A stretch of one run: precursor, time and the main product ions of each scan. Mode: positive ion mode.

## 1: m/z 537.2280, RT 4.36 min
{207.078, 1000} {493.264, 586} {207.055, 573} {252.135, 533} {411.046, 487} {304.167, 453} {208.985, 447} {409.196, 447} {149.022, 433} {226.116, 406} {519.189, 387} {165.116, 373} {380.231, 353} {475.287, 340} {257.115, 327} {313.125, 327} {519.287, 313} {516.228, 307}

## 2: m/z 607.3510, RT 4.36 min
{385.064, 1000} {269.051, 908} {564.367, 736} {589.204, 632} {167.059, 483} {283.198, 471} {589.297, 471} {442.226, 449} {293.269, 425} {221.140, 414} {453.152, 414} {310.734, 402} {114.099, 391} {167.039, 391} {253.156, 391} {223.042, 379} {461.178, 379} {494.169, 379}

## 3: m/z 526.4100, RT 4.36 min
{414.118, 1000} {497.113, 659} {509.412, 578} {289.000, 497} {419.080, 491} {510.416, 466} {416.201, 435} {508.318, 410} {149.037, 385} {294.105, 373} {481.116, 373} {262.319, 367} {509.247, 363} {303.067, 336} {301.267, 323} {437.238, 311} {159.045, 304} {509.203, 298}

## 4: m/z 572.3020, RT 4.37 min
{501.707, 1000} {551.747, 986} {429.053, 959} {554.286, 892} {364.121, 878} {149.024, 824} {221.136, 716} {311.093, 716} {214.156, 689} {383.199, 675} {378.088, 662} {425.216, 662} {309.042, 635} {341.102, 622} {465.170, 622} {237.104, 595} {416.232, 595} {429.216, 595}

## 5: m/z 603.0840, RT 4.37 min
{379.032, 1000} {263.027, 449} {204.986, 416} {335.056, 214} {361.023, 194} {303.069, 194} {182.162, 159} {498.735, 150} {318.053, 148} {355.054, 148} {154.966, 145} {591.267, 132} {313.799, 130} {277.008, 129} {558.162, 126} {243.137, 119} {320.992, 110} {443.178, 108}

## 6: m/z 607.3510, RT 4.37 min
{586.843, 1000} {562.287, 660} {541.028, 651} {331.102, 534} {135.085, 495} {406.203, 495} {517.152, 446} {151.082, 437} {244.152, 437} {453.244, 437} {207.071, 427} {439.684, 427} {512.279, 417} {129.103, 408} {127.054, 398} {365.050, 388} {500.171, 379} {589.136, 379}

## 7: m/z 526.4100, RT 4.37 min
{151.042, 1000} {204.982, 1000} {213.197, 951} {413.355, 863} {152.067, 833} {209.171, 696} {379.267, 686} {509.407, 666} {215.055, 657} {207.056, 637} {379.180, 637} {495.207, 637} {269.201, 617} {177.069, 588} {487.096, 520} {360.953, 500} {174.160, 480} {380.182, 471}

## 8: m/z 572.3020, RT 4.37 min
{381.176, 1000} {120.054, 878} {250.987, 743} {213.099, 716} {347.059, 716} {347.107, 662} {555.431, 662} {174.035, 648} {208.133, 648} {394.129, 635} {251.105, 581} {412.299, 540} {167.104, 513} {374.152, 500} {555.185, 500} {265.123, 486} {334.111, 486} {317.067, 473}

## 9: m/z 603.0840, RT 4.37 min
{379.035, 1000} {379.055, 519} {361.023, 506} {204.989, 297} {380.029, 282} {263.026, 270} {558.170, 244} {263.016, 229} {278.005, 188} {192.167, 188} {277.000, 188} {97.067, 184} {373.166, 166} {174.144, 163} {361.006, 163} {89.060, 156} {213.014, 156} {411.061, 149}

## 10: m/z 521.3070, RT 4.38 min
{422.280, 1000} {412.226, 960} {366.001, 946} {270.114, 933} {149.024, 893} {381.985, 893} {298.142, 840} {422.218, 827} {208.083, 800} {504.283, 773} {505.059, 773} {251.138, 760} {207.074, 747} {356.177, 680} {418.119, 661} {443.229, 653} {167.046, 640} {327.150, 640}

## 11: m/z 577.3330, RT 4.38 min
{133.084, 1000} {559.366, 486} {560.178, 378} {103.039, 370} {423.064, 367} {535.278, 359} {451.191, 289} {279.075, 282} {465.193, 282} {520.233, 262} {408.198, 258} {149.022, 251} {374.105, 235} {235.124, 231} {126.127, 216} {219.130, 212} {559.299, 210} {568.206, 208}

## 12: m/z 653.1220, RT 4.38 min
{429.053, 1000} {569.321, 198} {397.110, 185} {371.009, 170} {331.075, 161} {430.076, 144} {353.008, 128} {582.765, 115} {441.173, 97} {330.025, 93} {520.253, 90} {412.053, 84} {411.051, 81} {167.128, 75} {192.006, 75} {204.983, 75} {573.342, 73} {408.176, 70}

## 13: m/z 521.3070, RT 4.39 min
{216.155, 1000} {395.987, 765} {464.195, 765} {233.056, 753} {403.185, 635} {421.129, 635} {131.050, 600} {251.097, 588} {366.662, 588} {397.133, 588} {444.537, 577} {382.109, 553} {434.127, 541} {504.163, 541} {239.104, 529} {369.128, 529} {381.987, 517} {462.239, 517}

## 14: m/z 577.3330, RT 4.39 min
{103.039, 1000} {133.085, 678} {417.265, 571} {559.333, 563} {177.114, 509} {561.332, 426} {470.785, 378} {559.354, 365} {131.069, 351} {110.068, 334} {414.663, 334} {208.840, 320} {133.090, 306} {207.071, 303} {219.121, 281} {533.330, 268} {235.052, 259} {560.279, 259}

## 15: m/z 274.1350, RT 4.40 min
{170.119, 1000} {83.085, 925} {157.049, 271} {88.037, 239} {116.035, 219} {126.090, 210} {87.045, 209} {88.045, 186} {175.056, 174} {129.057, 171} {192.100, 161} {111.046, 148} {91.060, 140} {175.111, 135} {111.053, 127} {84.089, 101} {120.087, 101} {161.077, 99}

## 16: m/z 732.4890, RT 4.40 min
{732.499, 1000} {392.095, 31} {394.021, 26} {393.989, 24} {589.128, 22} {462.191, 22} {322.021, 21} {395.006, 21} {592.836, 21} {560.021, 18} {560.051, 18} {394.070, 17} {620.813, 17} {394.003, 16} {603.263, 16} {452.133, 15} {589.164, 15} {617.107, 15}

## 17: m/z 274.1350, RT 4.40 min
{83.086, 1000} {111.048, 907} {170.124, 694} {170.114, 401} {192.144, 392} {88.039, 363} {126.093, 226} {157.050, 214} {100.111, 205} {112.112, 200} {159.112, 191} {59.053, 188} {256.161, 177} {192.135, 174} {175.093, 173} {192.091, 170} {176.077, 165} {192.100, 160}

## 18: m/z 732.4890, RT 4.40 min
{732.491, 1000} {394.008, 149} {401.036, 72} {715.165, 59} {658.188, 57} {503.227, 50} {643.131, 46} {656.152, 45} {207.067, 41} {376.216, 38} {394.997, 38} {320.035, 36} {290.980, 35} {327.157, 35} {363.084, 35} {385.969, 35} {115.064, 34} {280.087, 34}

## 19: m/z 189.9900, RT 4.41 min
{117.071, 1000} {133.016, 596} {115.055, 550} {91.053, 219} {145.064, 131} {127.056, 129} {115.002, 66} {133.058, 61} {107.090, 60} {127.064, 52} {115.011, 51} {103.056, 51} {91.061, 48} {163.047, 46} {164.061, 43} {172.038, 42}

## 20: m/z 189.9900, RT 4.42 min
{117.071, 1000} {115.055, 654} {145.068, 123} {133.016, 122} {127.060, 121} {91.053, 95} {91.060, 82} {133.009, 73} {127.051, 41}

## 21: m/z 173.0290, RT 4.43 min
{115.055, 1000} {117.069, 642} {91.054, 550} {128.062, 514} {127.054, 411} {117.062, 351} {129.071, 305} {116.057, 261} {91.063, 242} {159.034, 239} {118.073, 213} {144.088, 202} {117.076, 199} {128.070, 185} {158.076, 173} {118.063, 171} {117.054, 166} {103.043, 145}

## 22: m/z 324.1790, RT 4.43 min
{179.112, 1000} {112.113, 867} {225.028, 823} {278.211, 625} {278.186, 614} {260.129, 477} {226.049, 450} {100.110, 433} {161.105, 433} {179.099, 405} {170.126, 400} {206.149, 395} {177.024, 373} {151.116, 364} {279.185, 356} {195.104, 351} {243.080, 345} {237.078, 340}

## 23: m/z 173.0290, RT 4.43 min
{128.065, 1000} {115.055, 673} {117.069, 524} {91.061, 478} {91.053, 395} {116.057, 390} {127.056, 304} {129.073, 260} {131.038, 255} {159.028, 214} {105.035, 198} {130.070, 129} {158.075, 114} {118.066, 107} {117.055, 101} {121.037, 95} {142.059, 90} {171.046, 88}

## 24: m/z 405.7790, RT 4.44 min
{114.092, 1000} {220.185, 441} {389.185, 332} {215.095, 289} {213.198, 283} {326.286, 265} {325.190, 231} {114.085, 211} {242.166, 208} {160.047, 199} {259.071, 199} {306.207, 190} {144.110, 179} {210.144, 176} {307.141, 176} {208.063, 173} {126.105, 167} {276.729, 153}

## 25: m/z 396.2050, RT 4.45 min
{114.061, 1000} {149.021, 872} {112.109, 826} {165.091, 707} {207.064, 670} {144.105, 669} {222.981, 654} {378.263, 609} {218.087, 564} {314.117, 516} {193.085, 514} {258.218, 496} {255.135, 458} {253.111, 413} {197.057, 393} {236.134, 391} {290.251, 391} {165.104, 383}

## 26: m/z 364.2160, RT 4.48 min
{264.163, 1000} {282.171, 632} {323.141, 568} {282.183, 539} {195.138, 521} {302.188, 509} {283.171, 466} {219.137, 403} {324.146, 369} {364.217, 369} {128.071, 360} {347.191, 360} {307.158, 339} {145.112, 318} {305.227, 309} {173.130, 301} {139.076, 284} {159.119, 275}

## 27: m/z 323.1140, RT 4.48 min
{179.105, 1000} {305.094, 339} {305.133, 179} {290.074, 123} {149.026, 113} {113.031, 109} {305.076, 93} {278.209, 90} {189.099, 88} {172.042, 87} {126.069, 78} {206.079, 77} {103.045, 77} {151.112, 70} {323.113, 70} {124.080, 66} {235.083, 60} {242.144, 59}

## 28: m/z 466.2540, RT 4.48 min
{466.252, 1000} {244.069, 646} {119.041, 599} {216.107, 512} {323.191, 512} {448.206, 441} {381.229, 425} {205.004, 394} {194.126, 378} {449.264, 378} {289.135, 354} {324.124, 331} {184.077, 315} {223.107, 307} {226.071, 291} {403.195, 291} {382.663, 268} {407.250, 268}

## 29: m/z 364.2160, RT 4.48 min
{195.142, 1000} {151.084, 712} {179.075, 705} {149.023, 698} {264.155, 654} {347.186, 624} {282.169, 622} {207.103, 610} {283.178, 602} {124.108, 595} {229.131, 588} {105.041, 566} {208.072, 566} {112.112, 551} {219.136, 529} {257.092, 513} {150.031, 507} {305.247, 499}

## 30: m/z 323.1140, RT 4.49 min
{179.108, 1000} {305.095, 367} {137.097, 206} {278.207, 186} {112.115, 168} {151.111, 129} {158.124, 128} {241.166, 122} {208.208, 107} {159.076, 103} {290.077, 103} {219.162, 102} {323.116, 91} {215.149, 90} {224.130, 90} {130.048, 88} {123.092, 87} {164.116, 85}

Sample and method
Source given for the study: cover crops
Preparation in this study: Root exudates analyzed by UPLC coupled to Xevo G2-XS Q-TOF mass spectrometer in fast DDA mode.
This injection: material: root exudate
Title: CoverCrop RootExudates LCMS/MS DDA
